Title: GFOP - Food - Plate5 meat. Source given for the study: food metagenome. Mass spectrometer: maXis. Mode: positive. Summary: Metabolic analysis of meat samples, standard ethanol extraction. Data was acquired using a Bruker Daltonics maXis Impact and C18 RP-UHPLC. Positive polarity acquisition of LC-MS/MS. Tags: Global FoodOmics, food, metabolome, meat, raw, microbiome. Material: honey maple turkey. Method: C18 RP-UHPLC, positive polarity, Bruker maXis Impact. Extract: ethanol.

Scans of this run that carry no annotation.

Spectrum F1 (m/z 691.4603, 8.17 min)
Other peaks (below 10%): [133.0831	185.0745	255.2334	256.2365	257.2352	283.2626	687.9106	688.4196	689.4291]
Main peaks (above 10% of base peak): [184.0729	691.4593]

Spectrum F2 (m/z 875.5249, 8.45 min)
Other peaks (below 10%): [137.0587	172.1285	177.1145	183.1747	184.0728	199.1009	225.1127	228.2017	311.2930	312.2991	437.2417	601.5112	604.5408	814.5758	872.5145	873.0323	873.4988	873.5454]
Main peaks (above 10% of base peak): [133.0844	171.1379	199.1692	227.2005	603.5376	875.5255]

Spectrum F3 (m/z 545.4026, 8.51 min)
Other peaks (below 10%): [184.0733	283.2637]
Main peaks (above 10% of base peak): [545.4024]

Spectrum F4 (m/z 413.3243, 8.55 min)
Other peaks (below 10%): [339.2238	355.2073]
Main peaks (above 10% of base peak): [337.2026	413.3240]

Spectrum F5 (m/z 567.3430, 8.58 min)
Other peaks (below 10%): [99.0438	129.0525	133.0862	282.2756	285.2674	349.1831	391.2031	435.2250	437.2379	499.3557	564.3322	564.8303	565.8325]
Main peaks (above 10% of base peak): [283.2627	284.2653	567.3414]

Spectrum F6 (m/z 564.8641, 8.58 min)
Other peaks (below 10%): [89.0592	95.0851	99.0457	111.0426	133.0863	171.1345	177.1128	184.0731	199.1781	239.2306	241.1270	282.2775	285.2699	299.3024	303.1434	310.3133	339.2196	419.2223	437.2327	479.2489]
Main peaks (above 10% of base peak): [283.2630	284.2667]

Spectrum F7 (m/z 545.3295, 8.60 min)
Other peaks (below 10%): [99.0469	109.1027	133.0865	171.1370	184.0725	239.2363	285.2701	303.1368	305.1577	417.2095	435.2181	479.2401	542.3185	542.8225]
Main peaks (above 10% of base peak): [283.2629	284.2643	545.3285]

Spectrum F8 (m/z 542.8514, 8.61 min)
Other peaks (below 10%): [85.1019	89.0600	99.0451	133.0860	177.1135	184.0726	285.2690	339.2181	347.1696	391.2000	435.2192	479.2537]
Main peaks (above 10% of base peak): [283.2627	284.2674]

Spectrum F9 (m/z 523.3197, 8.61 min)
Other peaks (below 10%): [99.0431	123.1188	125.0021	133.0873	184.0721	285.2650	339.2177	347.1657	375.1982	391.1889	520.3068	520.8071]
Main peaks (above 10% of base peak): [283.2621	284.2668	523.3163]

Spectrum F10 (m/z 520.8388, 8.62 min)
Other peaks (below 10%): [89.0610	95.0856	133.0860	230.1187	305.1524	391.1904]
Main peaks (above 10% of base peak): [184.0729	283.2623	284.2660]

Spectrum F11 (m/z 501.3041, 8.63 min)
Other peaks (below 10%): [89.0608	285.2698	391.2036	498.2888	499.3595]
Main peaks (above 10% of base peak): [283.2631	284.2667	501.3030]

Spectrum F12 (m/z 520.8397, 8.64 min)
Other peaks (below 10%): [171.1400]
Main peaks (above 10% of base peak): [184.0730	283.2623	284.2700]

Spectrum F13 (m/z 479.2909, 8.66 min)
Other peaks (below 10%): [476.2886	476.7717]
Main peaks (above 10% of base peak): [283.2614	284.2644	479.2895]

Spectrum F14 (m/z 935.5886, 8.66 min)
Other peaks (below 10%): [133.0842	184.0715	227.1997	284.2652	285.2679	286.9903	341.3060	627.5350	628.5347	629.5508	914.6083	915.6264	931.5326	931.6406	932.5374	932.6329	933.5482]
Main peaks (above 10% of base peak): [283.2635	935.5905]

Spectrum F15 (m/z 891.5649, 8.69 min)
Other peaks (below 10%): [93.0701	109.1012	119.0857	123.1177	133.0873	135.1135	161.1311	163.1513	184.0719	203.1774	267.2654	271.2439	283.2618	284.2662	289.2553	311.2917	342.3101	363.2799	395.3163	585.5278	631.5585	887.6141]
Main peaks (above 10% of base peak): [341.3051	627.5341	628.5384	629.5484	630.5540	891.5655]

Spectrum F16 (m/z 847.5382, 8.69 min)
Other peaks (below 10%): [155.0695	184.0735	283.2641	284.2669	285.2701	311.2936	577.5296	810.4988	811.5013	844.5865]
Main peaks (above 10% of base peak): [847.5397]

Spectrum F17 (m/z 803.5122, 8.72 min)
Other peaks (below 10%): [133.0857	146.9823	185.0760	283.2631	284.2644	311.2937	312.3002	313.2755	361.2752	362.2736	502.3293	597.4905	601.5204	603.5356	619.4716	620.4718	621.4787	623.5004	625.5151	743.4612	744.4650	747.4904	749.5014	766.9557	800.5739	801.5710]
Main peaks (above 10% of base peak): [184.0728	803.5136]

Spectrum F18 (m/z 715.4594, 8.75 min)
Other peaks (below 10%): [133.0878	185.0742	199.1662	227.2008	283.2667	284.2663	311.2960	312.2925	339.2938	573.4852	575.5038	576.5150	577.5248	678.4114	678.9147]
Main peaks (above 10% of base peak): [184.0727	715.4594]

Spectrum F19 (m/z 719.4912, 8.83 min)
Other peaks (below 10%): [95.0880	125.0009	185.0760	227.1986	279.2716	280.2660	283.2583	284.2717	285.2718	311.2956	335.2553	339.2922	361.2724	575.5026	576.5101	577.5172	578.5208	583.5058	716.4617	717.4586]
Main peaks (above 10% of base peak): [184.0731	719.4924]

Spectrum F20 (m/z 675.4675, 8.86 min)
Other peaks (below 10%): [171.1379	184.0698	199.1685	227.2002	255.2340	283.2641	311.2956	313.2746	672.4320]
Main peaks (above 10% of base peak): [675.4650]

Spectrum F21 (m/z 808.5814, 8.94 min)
Other peaks (below 10%): [86.0973	124.9988	147.9841	164.9912	185.0771	186.0768	199.1698	227.2003	341.3009	601.5295	603.5322	604.5344	623.5033	624.4995	626.5196	627.5324	628.5402	747.4933	748.4936	750.5120	751.5154	805.4822]
Main peaks (above 10% of base peak): [146.9812	184.0730	625.5165	749.5067	806.5732	808.5817]

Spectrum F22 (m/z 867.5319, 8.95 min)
Other peaks (below 10%): [89.0600	133.0836	155.1448	171.1380	177.1130	183.1739	184.0719	200.1734	201.1776	228.2038	255.2304	256.2322	287.1427	305.1569	437.2336	481.2584	575.3729	603.5374	604.5390	605.5453	808.5759	864.5141	865.0453	865.5438	866.0068]
Main peaks (above 10% of base peak): [199.1689	227.2002	867.5285]

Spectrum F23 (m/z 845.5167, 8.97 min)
Other peaks (below 10%): [87.0450	89.0603	95.0853	133.0855	155.1424	171.1390	177.1097	183.1770	184.0731	200.1730	228.2036	243.1202	255.2305	261.1292	305.1573	349.1836	375.2035	437.2389	481.2588	577.5264	656.5696	657.5624	842.5052	843.0344	843.5305]
Main peaks (above 10% of base peak): [199.1688	227.2005	845.5136]

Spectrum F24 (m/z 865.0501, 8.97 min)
Other peaks (below 10%): [89.0607	95.0852	131.0710	146.9822	155.1447	177.1124	183.1721	184.0724	208.0000	243.1237	256.2355	287.1516	349.1805	437.2326	463.2440	481.2633	604.5380	749.5186	808.5887	865.0422]
Main peaks (above 10% of base peak): [133.0852	171.1377	199.1686	200.1737	227.2002	228.2039	255.2316	603.5311]

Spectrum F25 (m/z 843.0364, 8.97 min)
Other peaks (below 10%): [89.0607	133.0846	137.0602	146.9817	155.1427	177.1130	183.1689	243.1151	256.2350	261.1302	287.1504	331.1681	375.2008	437.2317	569.3102	619.4017	654.5486	657.5717	843.0340]
Main peaks (above 10% of base peak): [171.1365	184.0727	199.1693	200.1728	227.2005	228.2049	255.2326	655.5653	656.5702]

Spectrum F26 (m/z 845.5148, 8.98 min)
Other peaks (below 10%): [85.1028	89.0592	133.0840	155.1424	171.1368	175.0965	183.1725	184.0726	200.1746	228.2016	255.2309	256.2330	349.1810	393.2079	437.2315	443.2976	481.2674	503.3199	525.2885	577.5169	656.5615	657.5758	661.6069	843.0219	843.5143]
Main peaks (above 10% of base peak): [199.1688	227.2004	845.5146]

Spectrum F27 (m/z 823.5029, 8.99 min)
Other peaks (below 10%): [89.0600	133.0860	155.1444	171.1380	177.1135	183.1751	185.0765	200.1727	228.2034	255.2321	256.2368	385.2740	387.2852	388.2910	393.2088	437.2338	481.2613	547.3492	820.5011	820.6172	821.0074	821.5321	821.6182	822.0017]
Main peaks (above 10% of base peak): [184.0739	199.1690	227.2005	823.5022]

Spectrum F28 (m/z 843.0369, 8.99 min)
Other peaks (below 10%): [89.0607	146.9828	177.1127	229.2054	256.2348	261.1289	267.2692	287.1539	341.3033	349.1844	375.2027	481.2571	507.2786	654.5541	657.5151	657.5771	840.5827	843.0281]
Main peaks (above 10% of base peak): [133.0844	171.1380	184.0741	199.1695	200.1730	227.2013	228.2030	255.2317	655.5670	656.5700]

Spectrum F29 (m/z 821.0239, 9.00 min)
Other peaks (below 10%): [89.0595	133.0853	146.9830	155.1417	177.1132	183.1757	185.0762	186.0791	229.2063	256.2376	261.1320	269.1403	287.1409	305.1578	305.9764	375.2025	481.2650	525.2882	812.5104	818.6009	821.0137]
Main peaks (above 10% of base peak): [171.1376	184.0732	199.1695	200.1734	227.2002	228.2039	255.2316]

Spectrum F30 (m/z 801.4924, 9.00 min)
Other peaks (below 10%): [86.0953	89.0593	133.0856	146.9799	155.1439	171.1370	177.1116	185.0783	200.1730	228.2045	255.2348	331.1762	361.2779	603.5359	619.4690	620.4744	623.4954	743.4626	744.4730	747.4974	798.5934	798.9717	799.4936	799.9740]
Main peaks (above 10% of base peak): [184.0725	199.1692	227.2000	801.4894]
